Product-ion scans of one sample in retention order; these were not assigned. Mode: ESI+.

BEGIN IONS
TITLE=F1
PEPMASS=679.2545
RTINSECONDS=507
87.044 11
117.090 4
175.135 4
189.125 5
337.103 49
338.108 14
365.137 100
366.142 18
508.505 8
509.512 3
677.404 10
677.453 8
END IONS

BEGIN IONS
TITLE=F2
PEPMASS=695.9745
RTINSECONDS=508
87.044 81
101.098 18
107.084 15
145.085 24
155.065 11
202.037 11
203.129 15
204.135 12
242.285 13
286.138 13
427.263 15
675.145 11
675.447 32
692.422 14
692.481 21
693.495 34
694.405 14
695.976 100
END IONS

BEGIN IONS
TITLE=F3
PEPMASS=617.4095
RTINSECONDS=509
99.080 11
101.069 7
115.080 7
229.067 7
264.175 6
321.246 6
365.127 8
413.376 7
427.360 17
428.367 8
467.811 9
614.927 14
615.345 7
615.429 33
615.466 32
615.538 12
615.579 9
617.411 100
END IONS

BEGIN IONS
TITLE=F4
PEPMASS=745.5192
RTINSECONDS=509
99.079 12
115.074 16
117.093 33
186.123 15
215.145 22
233.178 22
244.169 16
331.210 15
505.332 22
563.393 12
679.452 12
737.512 16
742.511 21
742.992 16
743.184 13
743.528 56
743.865 24
745.516 100
END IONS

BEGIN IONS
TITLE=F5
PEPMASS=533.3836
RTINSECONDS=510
101.074 2
149.005 2
155.108 2
161.134 2
175.126 2
183.023 2
223.129 2
245.836 2
249.116 2
262.253 2
263.197 2
282.275 7
296.860 2
323.242 3
411.364 2
531.301 6
531.382 9
533.383 100
END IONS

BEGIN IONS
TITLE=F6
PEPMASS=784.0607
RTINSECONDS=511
115.077 15
117.090 45
175.132 58
244.169 12
251.192 13
260.243 18
261.249 12
302.202 12
365.132 12
445.287 11
565.381 14
750.592 14
775.520 13
780.466 25
780.521 12
781.415 11
781.582 70
784.063 100
END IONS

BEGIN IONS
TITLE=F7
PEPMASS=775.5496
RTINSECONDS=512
117.091 100
175.134 43
186.124 27
215.146 58
233.175 30
244.166 24
302.207 16
337.103 23
360.250 15
447.292 21
505.337 17
563.376 17
621.420 16
679.456 18
737.500 20
772.586 14
773.525 33
775.545 27
END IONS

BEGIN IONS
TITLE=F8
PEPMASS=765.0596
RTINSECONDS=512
81.068 19
101.098 17
108.084 24
117.091 100
175.133 90
204.153 26
233.177 51
262.200 16
291.214 19
337.104 42
338.109 22
464.276 16
588.530 24
750.585 29
761.553 29
763.418 16
763.461 28
763.509 23
END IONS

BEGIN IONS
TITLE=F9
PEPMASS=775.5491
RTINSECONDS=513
81.031 23
115.076 29
117.091 100
157.121 19
175.133 99
186.127 59
215.144 60
233.176 49
244.164 23
273.190 39
302.209 31
389.253 48
505.333 23
563.375 22
621.424 19
771.601 23
773.530 21
773.574 19
END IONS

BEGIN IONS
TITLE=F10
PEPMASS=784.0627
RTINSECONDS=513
87.043 14
117.090 34
175.133 22
215.147 23
233.175 13
244.169 15
260.239 14
273.185 15
389.248 24
447.285 19
505.339 15
563.379 20
679.461 18
737.506 11
750.581 20
781.581 39
782.080 14
784.060 100
END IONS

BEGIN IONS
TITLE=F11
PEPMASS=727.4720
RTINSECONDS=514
81.031 5
87.044 15
99.082 3
101.093 3
108.087 4
117.089 4
137.105 3
175.135 5
203.129 5
233.178 8
287.184 3
337.105 3
704.472 3
704.979 3
724.997 41
725.392 4
725.497 26
727.473 100
END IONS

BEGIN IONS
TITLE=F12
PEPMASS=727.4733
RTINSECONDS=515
81.031 4
87.044 13
99.080 5
108.085 4
115.073 3
117.090 6
137.106 4
175.131 8
195.148 3
200.120 3
203.127 8
215.153 4
229.143 5
233.174 8
258.167 3
724.993 40
725.501 29
727.475 100
END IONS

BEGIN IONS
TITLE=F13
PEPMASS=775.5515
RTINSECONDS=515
99.080 35
115.076 37
117.091 100
175.134 58
186.124 63
215.146 60
233.174 43
244.166 73
273.190 43
302.208 18
331.228 24
389.252 22
447.294 35
505.336 19
563.377 30
621.411 24
679.465 28
773.521 20
END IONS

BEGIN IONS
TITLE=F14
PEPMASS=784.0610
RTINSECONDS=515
117.091 40
175.131 19
186.125 16
233.173 17
260.239 14
273.191 22
331.219 16
389.256 20
447.298 20
505.334 12
563.379 25
588.535 16
621.415 14
737.509 12
776.050 15
780.462 14
781.572 29
784.068 100
END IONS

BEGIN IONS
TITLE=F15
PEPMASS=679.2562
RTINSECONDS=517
108.086 4
337.105 64
338.107 8
365.135 100
366.139 24
367.137 3
508.513 6
677.415 6
677.473 4
END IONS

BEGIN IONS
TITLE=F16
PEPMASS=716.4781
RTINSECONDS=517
81.031 7
87.044 100
117.090 14
133.099 6
175.146 6
200.120 11
203.127 16
204.141 6
229.144 8
258.162 6
262.255 11
267.179 7
699.611 6
712.559 7
713.446 7
713.509 11
713.541 11
714.515 6
END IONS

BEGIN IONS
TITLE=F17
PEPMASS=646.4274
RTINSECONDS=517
87.046 5
99.079 17
117.092 8
177.120 6
206.141 6
264.180 7
337.104 100
338.099 4
353.273 4
371.239 7
609.302 4
623.427 6
643.465 6
643.504 6
643.959 10
644.452 10
644.486 8
646.428 72
END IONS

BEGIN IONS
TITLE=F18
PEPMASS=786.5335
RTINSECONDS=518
117.090 6
273.186 3
337.106 2
360.249 3
365.132 4
447.291 5
505.341 3
563.380 2
621.426 2
679.462 4
776.052 4
783.050 3
783.591 15
784.011 3
784.068 12
784.518 5
784.569 10
786.540 100
END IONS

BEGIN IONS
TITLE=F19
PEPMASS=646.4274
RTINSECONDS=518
99.080 7
157.122 11
166.110 3
206.147 5
264.181 5
321.251 4
337.103 100
389.215 3
485.316 3
488.326 3
612.041 4
623.419 5
623.926 5
643.463 8
643.514 6
643.954 19
644.453 13
646.425 73
END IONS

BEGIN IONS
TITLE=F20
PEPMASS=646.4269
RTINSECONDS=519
87.046 3
99.080 11
101.070 3
157.123 4
235.158 3
264.186 5
337.058 4
337.105 100
338.111 6
352.651 4
365.139 4
380.779 3
623.433 6
643.458 6
643.489 7
643.958 9
644.455 6
646.431 53
END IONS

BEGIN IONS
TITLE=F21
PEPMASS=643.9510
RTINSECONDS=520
99.079 34
123.117 24
133.082 15
157.124 20
219.176 19
302.189 18
337.103 33
487.339 20
565.821 16
623.413 19
623.923 30
640.407 100
640.503 25
640.912 42
641.424 65
641.492 66
641.942 27
643.956 66
END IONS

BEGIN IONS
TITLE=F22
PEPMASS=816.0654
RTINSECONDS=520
87.044 5
117.091 13
175.130 6
206.143 5
233.179 6
389.253 6
409.268 10
438.283 6
496.327 6
525.346 5
563.379 5
679.468 6
737.500 7
813.083 23
813.595 19
814.088 7
814.539 8
816.066 100
END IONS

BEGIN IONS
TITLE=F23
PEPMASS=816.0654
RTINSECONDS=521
81.031 5
117.092 12
157.125 5
175.132 5
233.171 6
389.249 5
438.293 4
447.299 5
467.306 5
525.348 5
737.497 5
795.552 7
812.602 5
813.089 23
813.589 25
814.086 13
814.546 8
816.065 100
END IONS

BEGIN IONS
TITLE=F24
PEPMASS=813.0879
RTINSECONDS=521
81.030 15
101.099 12
115.076 18
117.090 30
175.133 32
186.119 16
267.174 15
305.878 12
409.269 24
621.423 16
805.075 15
809.482 54
809.583 19
810.475 45
810.543 16
810.597 32
811.471 21
813.086 100
END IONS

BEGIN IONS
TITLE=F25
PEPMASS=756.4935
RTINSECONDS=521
87.044 28
145.088 5
185.152 6
186.126 5
229.144 6
337.103 22
359.243 6
445.232 6
707.445 7
733.495 10
733.989 5
753.517 9
753.546 11
754.017 29
754.180 6
754.520 28
754.589 9
756.495 100
END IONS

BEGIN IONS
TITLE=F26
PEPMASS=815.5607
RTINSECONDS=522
117.090 5
175.133 5
176.138 3
215.140 2
233.173 4
244.166 3
291.215 3
302.212 2
337.105 2
409.261 2
438.293 3
447.291 4
563.377 4
621.410 3
812.564 2
813.085 15
813.586 20
815.564 100
END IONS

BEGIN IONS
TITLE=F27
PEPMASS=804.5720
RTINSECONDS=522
99.080 16
101.098 18
108.087 25
115.078 16
117.090 100
157.102 21
175.134 64
186.125 42
211.097 16
215.141 39
233.174 46
244.167 17
273.184 18
355.027 27
621.421 20
633.452 23
737.508 15
801.552 29
END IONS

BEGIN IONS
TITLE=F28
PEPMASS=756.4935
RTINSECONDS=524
81.030 2
87.043 15
200.122 6
203.129 2
229.147 3
233.175 2
258.160 3
287.187 2
337.108 7
445.232 3
615.097 2
733.486 4
734.505 3
753.552 4
754.016 39
754.183 2
754.519 34
756.497 100
END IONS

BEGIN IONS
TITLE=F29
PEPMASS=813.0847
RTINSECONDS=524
115.075 13
117.089 39
175.132 24
186.122 16
215.148 12
233.175 27
244.165 15
273.184 21
389.264 17
447.291 12
505.335 27
563.380 27
621.411 13
679.462 13
737.491 30
810.596 13
811.570 15
813.091 100
END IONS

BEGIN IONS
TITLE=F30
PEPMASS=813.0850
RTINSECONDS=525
81.033 11
99.080 11
115.078 10
117.089 21
175.132 10
233.175 17
244.167 10
331.212 13
389.254 16
429.288 10
447.296 18
505.338 16
563.384 12
621.415 17
679.468 13
737.500 11
795.546 9
813.087 100
END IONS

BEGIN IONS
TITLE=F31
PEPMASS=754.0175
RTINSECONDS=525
87.043 96
99.080 11
145.082 8
203.124 18
229.146 10
258.162 17
287.187 14
316.208 12
337.103 26
341.199 12
359.200 8
361.257 8
365.131 10
733.493 32
733.991 13
751.540 41
752.056 9
754.019 100
END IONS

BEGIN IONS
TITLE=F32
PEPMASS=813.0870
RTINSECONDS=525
99.080 8
117.089 14
175.133 13
186.125 8
233.177 9
244.165 9
273.188 12
302.207 11
447.295 12
505.338 9
563.377 15
621.421 13
679.467 13
795.548 9
804.571 8
805.082 8
810.606 11
813.087 100
END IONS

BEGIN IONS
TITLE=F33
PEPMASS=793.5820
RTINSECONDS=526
99.082 23
108.085 27
115.075 50
117.090 98
157.120 31
166.128 25
173.117 18
175.133 95
176.135 18
204.152 32
233.177 100
262.201 20
291.212 27
320.242 24
407.303 19
789.539 23
790.526 17
791.545 25
END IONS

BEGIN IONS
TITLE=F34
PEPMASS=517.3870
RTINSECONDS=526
181.083 5
183.078 4
190.901 4
195.141 4
201.137 5
231.071 4
233.116 60
234.121 11
235.131 27
251.124 10
305.154 4
403.266 5
501.200 4
505.735 5
513.267 4
515.324 20
515.358 38
517.383 100
END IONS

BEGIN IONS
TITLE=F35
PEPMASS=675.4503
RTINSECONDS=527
87.043 7
99.079 3
159.138 3
189.170 4
235.159 6
337.034 4
337.104 71
338.104 7
365.064 4
365.135 100
366.138 8
412.359 3
417.226 4
639.469 3
672.517 4
672.968 10
673.468 21
675.451 57
END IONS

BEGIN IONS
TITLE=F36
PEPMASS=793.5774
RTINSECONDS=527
87.046 14
99.080 34
101.096 22
108.086 41
115.074 32
117.091 80
137.106 27
166.127 25
175.133 86
204.154 34
233.176 100
262.197 50
291.217 28
337.099 16
349.258 21
365.141 18
407.307 15
791.571 15
END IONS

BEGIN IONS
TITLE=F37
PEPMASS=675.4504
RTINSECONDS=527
81.032 3
117.090 3
157.121 4
206.138 3
235.164 5
337.107 57
338.104 4
365.136 100
366.142 18
425.369 4
470.321 3
652.446 7
672.510 7
672.977 11
673.468 20
675.451 64
END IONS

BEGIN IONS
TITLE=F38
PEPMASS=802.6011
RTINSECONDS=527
99.080 37
101.094 28
115.075 58
117.091 100
175.133 85
186.125 52
215.144 59
233.175 60
244.168 57
273.185 60
302.207 48
389.253 51
447.295 37
505.337 36
563.375 45
621.428 41
679.467 40
800.540 28
END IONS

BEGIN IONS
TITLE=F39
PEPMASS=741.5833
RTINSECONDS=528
115.074 8
117.090 13
175.131 8
371.243 10
380.750 10
389.253 11
438.292 7
447.291 10
467.816 8
496.335 9
505.333 13
554.372 12
622.427 7
679.467 10
737.499 8
738.512 10
739.573 44
741.590 100
END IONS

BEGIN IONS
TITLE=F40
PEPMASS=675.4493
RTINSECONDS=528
87.045 4
99.078 4
157.121 7
175.133 4
206.138 3
235.162 8
337.104 49
338.108 4
365.137 100
366.138 14
672.460 5
672.511 4
672.972 21
673.468 33
675.455 66
END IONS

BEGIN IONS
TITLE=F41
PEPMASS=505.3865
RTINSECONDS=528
149.137 7
207.146 7
216.925 7
253.055 6
257.988 6
264.145 7
337.114 10
343.183 6
357.269 6
381.397 6
412.234 7
486.696 6
501.181 6
503.226 6
503.285 74
503.353 18
503.436 11
505.385 100
END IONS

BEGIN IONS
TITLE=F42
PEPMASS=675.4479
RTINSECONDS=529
87.045 3
157.121 4
206.137 5
337.105 40
338.107 9
365.135 100
366.139 13
672.508 4
672.968 11
673.470 14
675.452 43
END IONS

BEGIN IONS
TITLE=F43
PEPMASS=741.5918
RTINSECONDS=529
99.080 8
157.121 9
175.130 12
247.833 9
389.247 11
409.270 9
438.285 10
447.293 13
467.311 10
467.813 12
496.329 14
496.836 11
505.339 8
525.361 9
554.374 7
563.392 8
739.568 50
741.585 100
END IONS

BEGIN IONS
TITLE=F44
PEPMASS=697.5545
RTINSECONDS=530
81.030 5
87.045 6
101.074 7
157.124 7
202.033 4
216.922 4
229.150 4
261.108 6
337.100 7
355.283 4
417.223 4
677.588 4
693.953 5
694.472 8
695.375 5
695.542 85
695.960 10
697.558 100
END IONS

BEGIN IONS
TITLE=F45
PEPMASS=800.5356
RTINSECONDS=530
99.080 25
115.076 22
117.090 87
175.134 33
215.142 31
233.176 42
243.164 26
273.192 28
302.213 26
505.335 21
621.413 23
737.500 24
744.851 25
797.560 29
797.590 29
798.065 35
798.563 31
800.545 100
END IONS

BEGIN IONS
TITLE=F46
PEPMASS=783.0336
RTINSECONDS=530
87.043 57
117.087 33
148.007 27
183.127 20
184.071 47
325.886 18
357.199 27
464.285 25
501.309 21
762.512 32
763.007 32
764.024 24
779.032 28
779.509 38
779.565 65
780.554 56
781.070 61
783.035 100
END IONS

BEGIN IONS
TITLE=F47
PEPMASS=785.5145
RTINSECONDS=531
81.030 3
87.044 17
88.051 3
215.149 3
255.153 2
337.102 6
445.230 4
762.510 5
763.012 6
781.515 3
781.570 3
782.567 3
782.885 2
783.037 33
783.211 3
783.543 26
783.891 3
785.515 100
END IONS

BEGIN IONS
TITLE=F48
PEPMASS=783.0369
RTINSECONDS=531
87.044 77
97.099 10
148.004 15
175.133 11
203.127 15
258.162 16
365.137 23
445.228 12
465.380 12
619.416 13
762.507 21
762.998 19
779.013 17
779.558 24
779.599 20
780.564 21
781.062 27
783.039 100
END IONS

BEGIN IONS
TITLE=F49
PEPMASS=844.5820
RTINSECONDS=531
117.091 4
175.134 6
215.145 7
244.168 4
337.103 10
365.129 20
505.339 4
621.437 4
840.659 4
840.894 9
841.244 18
841.572 10
841.637 10
841.912 8
842.106 16
842.607 28
842.892 4
844.582 100
END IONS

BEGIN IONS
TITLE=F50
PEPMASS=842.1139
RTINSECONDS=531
87.045 18
117.092 43
175.133 35
269.176 19
331.218 22
337.102 52
365.032 19
365.136 100
366.134 27
679.464 28
756.482 35
757.510 26
839.248 25
839.581 37
839.608 50
840.278 24
840.609 24
842.102 60
END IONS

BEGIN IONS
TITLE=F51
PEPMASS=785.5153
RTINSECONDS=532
87.043 12
115.074 2
117.090 2
203.126 4
229.141 3
258.170 2
287.183 2
337.109 3
411.362 2
762.515 4
763.024 3
763.511 4
765.486 2
782.575 3
783.036 28
783.541 36
783.869 2
785.513 100
END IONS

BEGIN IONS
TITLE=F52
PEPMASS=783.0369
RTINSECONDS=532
87.045 68
145.085 9
200.128 9
203.130 17
287.190 13
325.276 7
365.140 15
487.354 7
707.456 7
733.496 14
762.503 34
763.010 11
764.037 7
779.526 19
780.502 7
780.559 32
780.654 9
783.037 100
END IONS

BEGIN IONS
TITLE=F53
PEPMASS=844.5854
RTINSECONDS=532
81.030 2
117.093 4
186.123 3
213.109 2
233.176 2
255.153 2
273.192 4
331.212 3
337.110 2
365.137 6
563.381 2
841.234 5
841.575 6
841.651 4
841.906 3
842.100 10
842.606 16
844.582 100
END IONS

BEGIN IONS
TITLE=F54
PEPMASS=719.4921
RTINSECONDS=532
87.046 8
99.084 5
115.074 6
117.090 9
175.132 8
177.118 5
184.075 9
229.136 7
306.277 6
569.901 5
597.477 5
715.466 5
715.533 5
716.538 5
717.011 13
717.520 21
717.580 5
719.497 100
END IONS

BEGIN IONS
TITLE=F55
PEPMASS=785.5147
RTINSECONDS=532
81.031 3
87.044 24
200.123 3
203.127 3
229.145 3
233.176 2
258.163 2
313.208 2
341.193 2
734.491 2
762.512 4
763.019 5
781.564 4
782.588 2
783.039 33
783.459 2
783.542 39
785.517 100
END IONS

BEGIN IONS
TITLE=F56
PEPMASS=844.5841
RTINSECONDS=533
117.090 7
233.167 2
337.105 2
365.134 2
389.251 2
621.447 2
795.522 2
840.910 2
841.186 2
841.242 3
841.589 6
841.682 2
841.917 2
842.101 15
842.243 2
842.536 2
842.605 14
844.583 100
END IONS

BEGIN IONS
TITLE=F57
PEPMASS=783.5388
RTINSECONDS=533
87.044 82
99.082 11
117.093 13
175.134 9
200.122 8
203.128 17
337.108 10
341.196 9
417.246 10
734.000 9
762.509 38
763.019 16
763.523 14
780.521 12
780.559 18
781.064 13
781.570 20
783.540 100
END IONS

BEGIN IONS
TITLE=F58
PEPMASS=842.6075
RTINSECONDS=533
81.033 20
157.122 19
175.132 32
186.124 19
215.149 13
337.114 16
365.135 21
389.254 16
487.323 16
621.416 25
834.104 19
839.576 20
839.630 28
839.921 26
840.135 17
840.635 23
840.914 20
842.608 100
END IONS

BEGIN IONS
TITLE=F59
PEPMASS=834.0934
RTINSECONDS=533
81.030 25
115.075 36
117.091 91
175.134 100
215.147 23
233.173 47
244.168 23
291.220 15
302.205 34
337.102 30
429.281 16
447.302 21
487.325 16
506.340 15
737.507 17
830.644 47
831.567 27
831.635 18
END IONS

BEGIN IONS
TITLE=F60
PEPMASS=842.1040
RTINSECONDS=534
117.091 23
175.131 18
233.173 14
302.209 15
313.201 10
331.210 14
365.133 19
389.253 11
447.288 12
505.338 10
563.375 13
621.421 20
679.469 15
833.629 9
839.618 23
839.906 9
840.152 10
842.103 100
END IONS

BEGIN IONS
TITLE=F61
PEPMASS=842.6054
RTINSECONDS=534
81.033 9
87.044 11
101.098 11
117.090 30
175.136 14
186.129 11
233.172 25
365.136 10
389.256 14
447.308 17
505.329 10
563.384 22
621.415 23
679.454 17
839.626 18
840.555 9
840.894 10
842.607 100
END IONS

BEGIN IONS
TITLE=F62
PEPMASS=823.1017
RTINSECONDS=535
87.045 22
99.079 33
108.086 29
115.075 27
117.091 100
118.092 14
157.122 16
166.128 36
175.131 92
204.156 39
233.174 80
291.220 53
337.099 20
438.293 15
563.389 16
820.587 53
820.917 22
821.569 32
END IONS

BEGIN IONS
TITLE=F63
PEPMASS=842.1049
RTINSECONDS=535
99.080 8
117.092 23
175.134 15
215.144 14
233.175 15
273.185 12
302.208 8
337.105 12
389.254 12
447.290 8
563.375 15
621.424 9
737.503 9
795.550 10
839.570 13
839.617 13
840.127 12
842.105 100
END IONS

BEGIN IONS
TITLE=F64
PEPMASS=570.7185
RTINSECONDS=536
117.092 5
203.101 4
215.154 5
247.831 4
273.189 7
283.285 10
284.285 6
302.211 5
310.313 7
311.304 5
312.322 5
313.204 6
501.763 5
547.756 4
551.799 4
567.570 15
568.546 9
570.720 100
END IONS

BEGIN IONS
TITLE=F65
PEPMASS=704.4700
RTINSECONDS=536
81.031 7
99.081 9
157.119 9
184.076 8
197.002 5
206.140 6
365.138 100
366.138 13
681.466 4
681.978 5
700.458 5
701.503 19
701.549 4
701.987 19
702.445 5
702.498 11
702.970 7
704.471 85
END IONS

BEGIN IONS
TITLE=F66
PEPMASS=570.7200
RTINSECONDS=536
81.033 7
117.091 8
186.122 7
244.168 8
267.174 7
273.189 6
279.233 7
283.282 4
297.247 5
310.312 4
311.325 6
312.316 4
319.187 4
447.290 4
567.575 18
568.538 4
568.580 9
570.717 100
END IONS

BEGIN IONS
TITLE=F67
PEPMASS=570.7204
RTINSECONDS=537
81.031 4
87.045 3
99.084 4
117.089 5
186.121 7
197.116 4
215.145 3
267.177 9
282.282 7
283.283 15
284.283 5
311.313 16
312.320 6
328.346 7
496.824 4
503.326 5
567.574 8
570.717 100
END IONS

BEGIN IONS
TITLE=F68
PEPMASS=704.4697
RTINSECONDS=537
117.090 8
157.120 13
184.069 4
340.233 3
351.248 4
365.087 5
365.135 85
366.141 21
372.682 4
411.270 4
535.539 3
661.455 6
662.484 4
681.462 5
701.500 9
701.998 15
702.496 27
704.474 100
END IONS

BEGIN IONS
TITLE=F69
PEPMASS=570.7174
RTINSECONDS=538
117.092 5
157.101 7
215.154 4
233.171 6
247.841 5
282.278 6
283.282 9
284.288 9
310.315 7
311.319 7
312.309 7
337.097 5
447.296 5
561.368 3
563.387 4
567.572 15
568.581 5
570.718 100
END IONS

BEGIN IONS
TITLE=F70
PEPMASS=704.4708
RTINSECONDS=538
81.029 4
87.045 5
99.079 6
101.070 4
117.089 3
184.079 5
206.135 3
293.191 3
302.089 4
337.107 3
365.136 100
366.141 16
563.383 5
700.550 3
701.485 10
701.995 12
702.496 25
704.474 68
END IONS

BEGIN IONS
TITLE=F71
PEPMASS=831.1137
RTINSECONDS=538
101.095 40
117.091 100
175.133 65
186.125 54
215.145 37
233.175 52
244.167 60
273.185 57
302.208 41
331.226 36
389.254 35
447.291 51
505.339 41
621.420 54
679.461 46
737.500 30
795.539 31
829.561 31
END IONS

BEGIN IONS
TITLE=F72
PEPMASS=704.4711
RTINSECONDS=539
117.091 7
157.109 4
184.072 14
206.139 9
233.183 4
365.135 100
366.143 22
417.229 5
545.364 4
652.969 4
661.455 5
681.972 5
701.405 6
701.494 11
701.549 4
701.998 23
702.492 37
704.466 80
END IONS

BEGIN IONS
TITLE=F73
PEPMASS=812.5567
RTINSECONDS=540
81.031 30
87.044 87
229.137 15
233.180 18
267.176 18
429.288 15
438.291 18
601.379 15
762.521 20
791.538 57
792.021 23
809.462 16
809.551 18
809.597 20
810.084 16
810.525 20
810.587 29
812.565 100
END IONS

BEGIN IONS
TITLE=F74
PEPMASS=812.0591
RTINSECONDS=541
87.043 76
99.082 17
115.078 14
117.091 25
175.133 14
203.131 13
233.176 21
438.284 13
447.286 13
727.474 12
762.999 18
791.541 35
792.036 27
793.042 15
808.510 14
809.583 35
810.082 33
812.059 100
END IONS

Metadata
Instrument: maXis
Sample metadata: run type: blank
Project: Danone fermentation study
